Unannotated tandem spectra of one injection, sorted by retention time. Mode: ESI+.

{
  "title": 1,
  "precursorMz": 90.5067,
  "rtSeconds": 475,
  "msms": [[88.0020, 1000], [79.0019, 954]]
}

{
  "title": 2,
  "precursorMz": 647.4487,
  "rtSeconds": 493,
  "msms": [[647.4471, 1000], [645.5341, 18], [645.4525, 15], [645.3347, 16], [643.4908, 11], [627.4366, 11], [604.0687, 14], [558.2759, 14], [537.3240, 23], [536.3296, 18], [535.3235, 108], [519.2573, 13], [517.3109, 27], [461.9333, 12], [444.1251, 24], [432.2651, 15], [423.2059, 21], [418.1433, 16], [405.2196, 21], [405.1769, 14], [390.8245, 14], [371.2356, 15], [362.2439, 21], [311.0719, 27], [278.7870, 18], [249.8768, 11], [235.1298, 17], [197.1270, 21]]
}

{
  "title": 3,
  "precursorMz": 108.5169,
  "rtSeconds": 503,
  "msms": [[98.0126, 1000], [97.0085, 639], [93.0420, 584]]
}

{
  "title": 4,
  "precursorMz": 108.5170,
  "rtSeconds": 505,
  "msms": [[98.0069, 1000], [89.0035, 1000], [78.9987, 846]]
}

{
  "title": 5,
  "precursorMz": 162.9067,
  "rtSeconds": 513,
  "msms": [[162.9065, 415], [135.9694, 434], [134.0654, 415], [133.9752, 1000], [132.9535, 245], [124.0507, 321], [123.0953, 472], [120.0366, 528], [115.9621, 207], [83.0539, 585], [83.0328, 472]]
}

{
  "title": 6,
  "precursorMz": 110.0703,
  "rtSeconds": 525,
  "msms": [[110.0711, 544], [107.0141, 67], [106.0117, 110], [100.8583, 56], [97.0084, 1000], [92.0443, 51], [88.0039, 962], [78.9987, 217], [78.8936, 40]]
}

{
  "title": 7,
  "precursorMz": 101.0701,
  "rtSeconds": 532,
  "msms": [[101.0707, 1000], [98.0075, 363], [89.0009, 49]]
}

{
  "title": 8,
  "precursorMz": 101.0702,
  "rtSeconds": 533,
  "msms": [[101.0698, 1000], [98.0065, 220], [97.0482, 39], [89.0000, 112], [83.0842, 121], [79.9955, 67]]
}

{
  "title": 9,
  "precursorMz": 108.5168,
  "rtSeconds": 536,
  "msms": [[87.0024, 1000]]
}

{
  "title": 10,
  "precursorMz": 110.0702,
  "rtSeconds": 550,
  "msms": [[106.0162, 483], [100.9254, 66], [100.0123, 260], [98.0056, 304], [97.0089, 1000], [93.0009, 110], [89.0025, 125], [88.0037, 491], [83.9949, 81], [78.9979, 157]]
}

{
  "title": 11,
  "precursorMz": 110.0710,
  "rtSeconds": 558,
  "msms": [[110.0691, 1000], [106.9902, 115], [106.0117, 300], [100.0151, 213], [97.9774, 107], [97.0082, 332], [92.9491, 103], [88.0026, 668], [78.9998, 522]]
}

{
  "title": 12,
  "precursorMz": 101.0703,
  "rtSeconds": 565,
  "msms": [[101.0708, 1000], [97.0079, 60], [83.0899, 36], [79.9965, 55]]
}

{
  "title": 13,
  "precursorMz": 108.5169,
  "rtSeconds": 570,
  "msms": [[98.0021, 1000], [92.0424, 606]]
}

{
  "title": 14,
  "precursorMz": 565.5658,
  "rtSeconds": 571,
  "msms": [[565.5706, 637], [519.0683, 26], [387.9449, 20], [361.1836, 20], [329.3456, 28], [328.3404, 122], [327.3346, 467], [311.3108, 123], [310.3094, 583], [309.7757, 31], [309.3273, 170], [301.3295, 30], [300.3115, 35], [299.3034, 304], [284.2876, 55], [283.2820, 189], [282.2790, 1000], [281.2941, 231], [233.1217, 22], [184.8863, 26], [173.9851, 24], [167.9897, 24], [95.0841, 26]]
}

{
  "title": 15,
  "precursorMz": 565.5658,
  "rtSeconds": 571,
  "msms": [[565.5677, 677], [563.3831, 25], [547.5610, 22], [328.3405, 56], [327.3336, 237], [311.3141, 197], [310.3117, 1000], [309.3239, 114], [300.3069, 93], [299.3082, 189], [284.2855, 27], [283.2821, 245], [282.2794, 815], [281.2974, 151], [264.1358, 29], [83.0861, 23]]
}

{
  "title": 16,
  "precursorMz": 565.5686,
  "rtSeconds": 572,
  "msms": [[565.5695, 643], [547.5588, 29], [547.5195, 23], [328.3433, 110], [327.3374, 296], [312.3154, 22], [311.3107, 184], [310.3110, 1000], [309.3277, 224], [300.3083, 92], [299.3053, 311], [283.2827, 165], [282.2792, 993], [281.2949, 296]]
}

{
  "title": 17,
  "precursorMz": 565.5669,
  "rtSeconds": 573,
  "msms": [[565.5675, 653], [547.5654, 23], [379.1994, 20], [328.3410, 74], [327.3365, 361], [311.3139, 239], [310.3121, 1000], [309.3280, 224], [300.3097, 114], [299.3052, 411], [284.2802, 38], [283.2843, 162], [282.2796, 994], [281.2945, 245], [95.0840, 22]]
}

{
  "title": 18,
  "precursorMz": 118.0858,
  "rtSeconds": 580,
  "msms": [[118.0862, 1000], [108.5132, 128]]
}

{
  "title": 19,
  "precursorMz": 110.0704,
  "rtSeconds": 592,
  "msms": [[110.0720, 1000], [106.0147, 89], [98.0007, 116], [97.0082, 125], [88.9958, 68], [87.9979, 241], [87.0012, 62]]
}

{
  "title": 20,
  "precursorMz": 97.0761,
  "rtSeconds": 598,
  "msms": [[97.0754, 1000], [97.0545, 48], [96.0594, 168]]
}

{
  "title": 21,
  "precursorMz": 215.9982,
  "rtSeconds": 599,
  "msms": [[199.0891, 94], [198.0911, 89], [189.1129, 113], [183.0771, 89], [177.0921, 61], [176.1463, 52], [175.0862, 85], [174.1183, 108], [174.0927, 178], [173.9843, 291], [162.0854, 99], [160.0825, 70], [158.0557, 141], [149.0782, 141], [146.0691, 94], [133.0775, 94], [87.9760, 1000], [80.9457, 432]]
}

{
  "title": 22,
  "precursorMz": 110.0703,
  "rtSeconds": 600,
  "msms": [[110.0722, 1000], [106.0153, 71], [98.0043, 63], [97.0092, 87], [96.0672, 63], [93.0434, 74], [92.9431, 32]]
}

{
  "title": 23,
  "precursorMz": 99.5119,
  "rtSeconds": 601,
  "msms": [[98.0064, 317], [97.0095, 1000], [96.0089, 137], [93.0021, 41], [92.9479, 49], [89.0029, 125], [88.0042, 681], [87.0036, 319], [83.9966, 83], [79.9954, 46], [78.9992, 73], [78.0000, 28]]
}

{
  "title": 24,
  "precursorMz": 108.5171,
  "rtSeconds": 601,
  "msms": [[99.9494, 35], [98.0059, 25], [97.0098, 47], [96.0088, 480], [95.0125, 41], [87.0039, 1000], [86.0062, 90], [82.9960, 23], [77.9991, 261]]
}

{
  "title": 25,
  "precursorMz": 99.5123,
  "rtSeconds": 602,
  "msms": [[98.0078, 208], [97.0094, 1000], [96.0091, 330], [93.0017, 20], [90.9466, 71], [89.0015, 214], [88.0043, 789], [87.0047, 563], [83.9977, 69], [82.9967, 22], [79.9958, 49], [78.9998, 105], [77.9990, 120], [74.9356, 37]]
}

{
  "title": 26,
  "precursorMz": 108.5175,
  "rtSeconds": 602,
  "msms": [[99.9472, 32], [96.0094, 472], [90.9478, 27], [88.0057, 28], [87.0043, 1000], [86.0063, 53], [82.9958, 32], [77.9995, 201]]
}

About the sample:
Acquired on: maXis
Run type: blank
Method: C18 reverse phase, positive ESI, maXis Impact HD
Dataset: HMP cultures full set
Keywords: bacteria, cultures, gut
Repository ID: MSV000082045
